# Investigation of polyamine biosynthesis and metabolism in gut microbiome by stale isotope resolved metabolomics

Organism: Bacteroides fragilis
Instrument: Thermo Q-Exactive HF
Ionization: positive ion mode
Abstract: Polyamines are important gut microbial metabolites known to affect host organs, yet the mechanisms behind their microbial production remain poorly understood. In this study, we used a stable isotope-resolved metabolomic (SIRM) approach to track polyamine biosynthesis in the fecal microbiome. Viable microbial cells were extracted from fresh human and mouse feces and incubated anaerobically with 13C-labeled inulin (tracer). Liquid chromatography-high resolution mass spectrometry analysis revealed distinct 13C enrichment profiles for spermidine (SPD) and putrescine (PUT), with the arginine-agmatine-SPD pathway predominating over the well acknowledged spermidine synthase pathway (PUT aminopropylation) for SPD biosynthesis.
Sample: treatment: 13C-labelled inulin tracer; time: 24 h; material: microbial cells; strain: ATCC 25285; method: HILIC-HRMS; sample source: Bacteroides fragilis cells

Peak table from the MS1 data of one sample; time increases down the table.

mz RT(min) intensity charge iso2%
618.324 7.36 6.7e5 - -
114.055 7.37 5.3e5 - -
217.155 7.37 2.8e5 - -
131.162 7.40 3.1e5 - -
117.068 7.41 2.3e6 - -
309.665 7.41 1.0e6 2 -
120.084 7.41 8.3e5 - -
71.069 7.41 4.1e5 - -
419.214 7.41 2.3e5 - -
306.048 7.42 5.7e5 - -
304.871 7.42 4.5e5 - -
163.071 7.42 4.0e5 - -
117.139 7.42 3.8e5 - -
470.215 7.42 2.4e5 - -
199.132 7.43 2.7e5 - -
158.092 7.44 1.6e6 - -
115.931 7.46 1.0e6 - -
115.984 7.46 9.7e5 - -
116.209 7.46 5.4e5 - -
116.211 7.46 4.1e5 - -
401.203 7.46 3.3e5 - -
116.157 7.47 1.0e6 - -
116.079 7.47 9.9e5 - -
287.143 7.47 4.3e5 - -
71.074 7.47 2.4e5 - -
217.118 7.48 3.8e5 - -
226.155 7.48 3.0e5 - -
116.141 7.48 2.3e6 1 -
115.984 7.48 1.2e6 - -
190.127 7.48 4.0e5 - -
392.221 7.48 3.1e5 - -
115.999 7.49 2.4e6 1 -
115.985 7.49 6.8e5 - -
116.080 7.49 6.7e5 - -
582.324 7.49 6.2e5 1 -
116.084 7.49 3.4e5 - -
202.082 7.49 2.8e5 - -
375.223 7.49 2.7e5 - -
451.389 7.49 2.5e5 - -
182.070 7.50 3.6e5 - -
